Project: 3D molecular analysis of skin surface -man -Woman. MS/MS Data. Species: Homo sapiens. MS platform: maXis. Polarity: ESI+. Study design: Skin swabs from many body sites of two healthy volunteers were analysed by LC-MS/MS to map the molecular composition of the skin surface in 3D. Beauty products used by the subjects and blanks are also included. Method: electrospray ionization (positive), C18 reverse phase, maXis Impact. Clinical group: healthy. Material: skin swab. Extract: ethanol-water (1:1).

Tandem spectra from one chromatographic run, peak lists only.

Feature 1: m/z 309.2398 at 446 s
91.041/0.58 97.999/0.89 124.984/0.59 129.100/0.72 135.047/0.75 136.083/0.91 139.021/0.61 139.113/0.72 167.144/0.55 182.157/0.70 200.876/0.58 264.168/0.70 266.197/0.80 267.164/0.59 268.208/0.80 275.265/0.64 285.172/0.81 294.256/0.75 303.189/0.75 304.327/0.77 307.205/0.62 309.239/1.00

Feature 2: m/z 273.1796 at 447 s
104.076/0.07 111.117/0.11 117.099/0.10 123.111/0.07 135.119/0.05 141.130/0.06 149.126/0.06 211.202/0.12 212.204/0.14 229.211/0.10 230.151/0.07 230.217/0.56 231.223/0.21 234.126/0.07 235.065/0.08 245.106/0.04 248.235/0.19 249.234/0.08 268.818/0.06 271.107/0.06 271.143/0.06 273.180/1.00

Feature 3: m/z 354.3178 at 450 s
81.976/0.32 99.060/0.26 121.076/0.22 135.109/0.27 137.132/0.20 148.085/0.23 175.147/0.20 231.212/0.20 239.209/0.23 245.231/0.20 252.268/0.23 263.238/0.26 295.213/0.23 295.277/0.53 304.799/0.22 313.292/1.00 314.294/0.57 329.283/0.25 331.299/0.40 332.306/0.72 333.301/0.39 354.319/0.73

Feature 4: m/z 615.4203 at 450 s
119.048/0.24 122.103/0.29 167.002/0.23 184.978/0.25 215.184/0.25 219.073/0.24 277.177/0.24 283.268/0.23 323.179/0.23 325.208/0.24 366.253/0.26 425.305/0.23 444.224/0.28 455.325/0.21 535.349/0.24 537.244/0.29 567.748/0.30 598.437/0.23 601.967/0.22 606.037/0.22 612.384/0.23 615.419/1.00

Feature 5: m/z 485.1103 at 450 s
123.117/0.31 187.144/0.19 199.148/0.19 215.135/0.17 245.951/0.18 293.181/0.19 306.825/0.17 307.223/0.20 311.195/0.19 321.147/0.19 361.133/0.21 369.261/0.19 403.153/0.20 407.336/0.19 422.318/0.30 425.297/0.21 467.347/0.18 482.292/0.20 482.357/0.17 482.816/0.22 483.297/0.18 485.112/1.00

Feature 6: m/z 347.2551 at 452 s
105.034/0.12 123.077/0.10 129.057/0.11 133.086/0.11 170.119/0.11 225.073/0.14 226.775/0.12 229.815/0.09 233.071/0.09 235.126/0.08 265.217/0.10 282.103/0.07 286.246/0.16 299.196/0.14 305.213/0.05 306.243/0.12 312.221/0.07 333.301/0.15 345.201/0.14 345.242/0.13 345.274/0.10 347.251/1.00

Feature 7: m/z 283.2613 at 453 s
93.069/0.69 95.087/0.53 111.021/0.56 117.926/0.39 125.126/0.71 145.118/1.00 147.054/0.56 162.146/0.49 168.146/0.64 195.171/0.78 207.210/0.68 232.864/0.53 232.964/0.27 237.222/0.58 238.231/0.61 243.239/0.61 243.257/1.00 244.237/0.49 253.246/0.69 254.292/0.32 265.136/0.49 277.936/0.54

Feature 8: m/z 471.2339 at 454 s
77.110/0.04 114.926/0.04 142.936/0.14 147.132/0.04 164.060/0.04 199.147/0.04 245.773/0.03 262.818/0.03 263.237/0.04 280.141/0.04 357.210/0.03 359.293/0.04 368.305/0.04 371.084/0.03 412.825/0.04 416.250/0.03 418.144/0.03 419.325/0.04 426.237/0.04 445.231/0.04 455.310/0.04 471.237/1.00

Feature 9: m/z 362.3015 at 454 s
105.032/0.03 135.962/0.05 163.073/0.04 221.072/0.04 223.142/0.04 241.106/0.04 264.249/0.03 265.140/0.03 269.157/0.03 276.167/0.04 300.989/0.04 304.122/0.05 317.174/0.02 321.246/0.05 322.078/0.05 338.180/0.04 343.232/0.05 343.291/0.02 358.094/0.02 360.176/0.02 360.267/0.05 362.300/1.00

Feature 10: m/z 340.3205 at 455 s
84.923/0.10 114.125/0.12 119.100/0.15 125.135/0.10 133.099/0.12 137.130/0.10 163.076/0.24 271.753/0.09 283.179/0.10 293.219/0.11 297.175/0.11 307.198/0.12 311.170/0.10 312.186/0.10 319.939/0.13 322.307/0.26 323.297/0.11 323.301/0.27 324.325/0.11 330.198/0.12 338.117/0.10 340.319/1.00

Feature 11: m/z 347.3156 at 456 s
133.083/0.80 151.096/0.69 155.172/0.93 176.152/0.96 176.991/0.84 179.001/0.62 189.030/0.65 190.865/0.76 203.096/1.00 236.144/0.93 237.949/0.82 245.075/0.89 247.170/0.69 248.759/0.80 257.042/0.58 273.182/0.60 284.250/0.80 299.193/0.73 309.173/0.60 326.163/0.75 345.198/0.75 345.232/0.89

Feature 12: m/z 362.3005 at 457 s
105.035/0.54 105.067/1.00 151.069/0.61 165.079/0.75 226.926/0.70 251.119/0.95 271.144/0.32 273.137/0.71 275.150/0.56 282.174/0.44 317.243/0.56 318.154/0.70 321.315/0.61 323.257/0.75 325.995/0.63 360.205/0.76 360.318/0.63 360.389/0.53

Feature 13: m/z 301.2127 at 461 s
117.093/0.17 122.952/0.28 123.119/0.21 137.088/0.18 153.128/0.19 154.127/0.20 157.122/0.30 169.116/0.22 179.182/0.17 211.203/0.37 217.201/0.16 219.220/0.18 227.231/0.20 229.223/0.29 233.080/0.16 237.228/0.15 240.238/0.17 241.100/0.30 241.140/0.20 275.721/0.13 285.964/0.32 299.197/1.00

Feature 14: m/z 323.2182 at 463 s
88.107/0.14 107.053/0.08 129.066/0.10 151.113/0.04 163.113/0.13 182.028/0.06 193.157/0.12 199.167/0.18 209.252/0.08 235.163/0.18 277.214/0.37 280.334/0.07 283.043/0.04 283.264/0.15 284.297/0.20 289.218/0.15 289.285/0.07 307.313/0.12 317.196/0.16 321.132/0.17 321.238/1.00 323.215/0.13

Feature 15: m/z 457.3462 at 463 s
103.936/0.21 129.120/0.41 183.799/0.18 203.176/0.25 242.080/0.40 243.241/0.40 283.167/0.29 332.204/0.30 340.241/0.23 343.221/0.16 345.207/0.31 388.381/0.18 397.308/0.23 398.285/0.28 431.919/0.26 435.288/0.26 441.321/0.41 441.380/0.33 454.409/0.27 455.278/0.28 455.309/0.31 457.347/1.00

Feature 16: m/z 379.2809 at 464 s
105.036/0.24 182.033/0.20 203.066/0.18 204.078/0.20 204.096/0.28 211.035/0.14 232.073/0.32 250.087/0.90 251.132/0.16 279.162/0.14 295.213/0.16 330.210/0.18 350.248/0.21 358.279/0.19 359.354/0.18 361.303/0.23 363.285/0.16 364.291/0.19 377.258/0.38 377.290/0.18 377.321/0.14 379.280/1.00

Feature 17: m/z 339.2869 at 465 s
109.095/0.24 195.076/0.31 200.881/0.31 247.020/0.52 247.239/0.38 266.253/0.26 273.139/0.08 281.185/0.29 298.271/0.41 321.311/0.43 337.104/1.00 337.189/0.26 337.266/0.28 337.280/0.26 337.290/0.50

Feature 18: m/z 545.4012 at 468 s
123.042/0.12 185.048/0.17 233.126/0.13 265.140/0.11 292.197/0.13 293.219/0.13 311.139/0.11 322.311/0.13 380.029/0.17 384.188/0.15 413.291/0.10 437.321/0.13 451.968/0.12 473.321/0.11 479.346/0.11 483.363/0.12 494.095/0.16 504.300/0.13 542.386/0.12 543.320/0.17 543.392/0.10 545.400/1.00

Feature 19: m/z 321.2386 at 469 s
84.915/0.70 147.117/0.30 188.019/0.53 245.224/0.56 249.218/0.49 263.134/0.45 275.203/0.38 278.216/0.41 281.191/0.49 303.224/0.56 319.154/0.60 321.237/1.00

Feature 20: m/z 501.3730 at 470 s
133.088/0.21 139.118/0.24 149.109/0.20 211.029/0.29 226.950/0.22 245.125/0.18 279.122/0.22 281.248/0.24 283.268/0.21 323.741/0.35 343.269/0.24 351.217/0.18 422.412/0.18 460.176/0.19 460.287/0.20 476.391/0.19 483.341/0.20 483.380/0.25 499.302/0.21 499.341/0.42 499.375/0.20 501.377/1.00

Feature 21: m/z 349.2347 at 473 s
95.087/0.35 176.999/0.38 207.207/0.34 216.035/0.39 244.020/0.40 256.812/0.25 257.250/0.33 297.282/0.35 301.205/0.55 307.188/0.28 320.654/0.06 322.911/0.14 325.215/0.34 333.275/0.42 335.295/0.33 346.214/0.17 346.899/0.36 347.177/0.23 347.257/1.00

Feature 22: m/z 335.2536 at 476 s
116.042/0.08 129.857/0.10 139.153/0.10 145.111/0.11 149.019/0.12 153.123/0.10 154.956/0.06 205.178/0.09 216.916/0.04 225.046/0.09 237.182/0.03 276.171/0.06 301.276/0.07 304.237/0.05 308.200/0.03 317.228/0.05 319.191/0.08 325.200/0.04 329.753/0.10 331.247/0.10 333.257/0.06 335.254/1.00

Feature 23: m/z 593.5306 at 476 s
79.957/0.26 95.081/0.21 115.015/0.26 116.145/0.24 245.230/0.21 273.818/0.31 281.048/0.23 307.191/0.25 313.213/0.24 325.206/0.55 326.217/0.37 336.203/0.21 433.314/0.23 448.366/0.26 461.175/0.23 575.523/0.58 576.529/0.28 577.473/0.23 590.378/0.32 591.381/0.38 591.504/0.23 593.528/1.00

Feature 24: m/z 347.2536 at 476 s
107.082/0.14 154.056/0.15 169.191/0.09 191.107/0.09 235.138/0.10 241.158/0.09 249.268/0.07 267.983/0.12 281.829/0.11 285.762/0.09 305.241/0.08 307.313/0.04 308.256/0.11 311.912/0.03 315.161/0.12 319.302/0.09 322.232/0.09 325.208/0.10 328.309/0.08 345.204/0.07 345.237/0.06 347.255/1.00

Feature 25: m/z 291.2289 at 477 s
192.188/0.56 204.181/0.47 209.085/0.57 232.133/0.33 273.274/0.41 287.147/0.40 291.226/1.00

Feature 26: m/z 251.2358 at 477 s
111.118/0.25 123.115/0.21 135.125/0.25 151.155/0.19 212.100/0.24 233.223/0.88 234.001/0.25 234.227/0.18 234.248/0.25 238.834/0.09 247.298/0.12 249.145/0.24 249.179/0.20 251.236/1.00

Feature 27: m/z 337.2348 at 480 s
125.133/0.29 178.969/0.28 230.776/0.17 238.185/0.12 259.245/0.24 268.120/0.09 279.265/0.32 295.226/0.33 309.803/0.08 312.066/0.10 321.325/0.18 327.293/0.24 331.360/0.09 335.252/1.00

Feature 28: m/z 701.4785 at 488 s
193.091/0.14 253.047/0.19 279.123/0.18 279.242/0.15 322.064/0.16 351.269/0.15 419.226/0.23 430.915/0.18 491.263/0.15 538.297/0.19 540.340/0.22 562.331/0.15 562.366/0.18 562.874/0.22 631.419/0.15 671.439/0.14 697.655/0.23 699.433/0.25 699.481/0.15 699.541/0.23 699.662/0.15 701.474/1.00

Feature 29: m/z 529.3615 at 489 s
188.109/0.31 205.041/0.26 232.137/0.26 262.141/0.27 320.683/0.25 333.192/0.26 333.897/0.30 344.245/0.23 385.230/0.26 409.339/0.26 417.737/0.24 421.240/0.25 450.907/0.25 463.191/0.23 480.353/0.26 511.423/0.23 514.393/0.30 526.337/0.56 526.830/0.31 527.332/0.77 527.826/0.31 529.362/1.00

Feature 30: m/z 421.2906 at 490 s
116.962/0.08 149.004/0.05 185.178/0.07 201.025/0.08 213.052/0.08 238.246/0.06 287.281/0.08 311.940/0.13 314.211/0.09 333.097/0.08 357.202/0.05 377.240/0.07 378.164/0.06 384.328/0.05 385.726/0.08 385.855/0.07 405.341/0.06 407.368/0.09 418.327/0.05 419.311/0.06 419.342/0.07 421.293/1.00
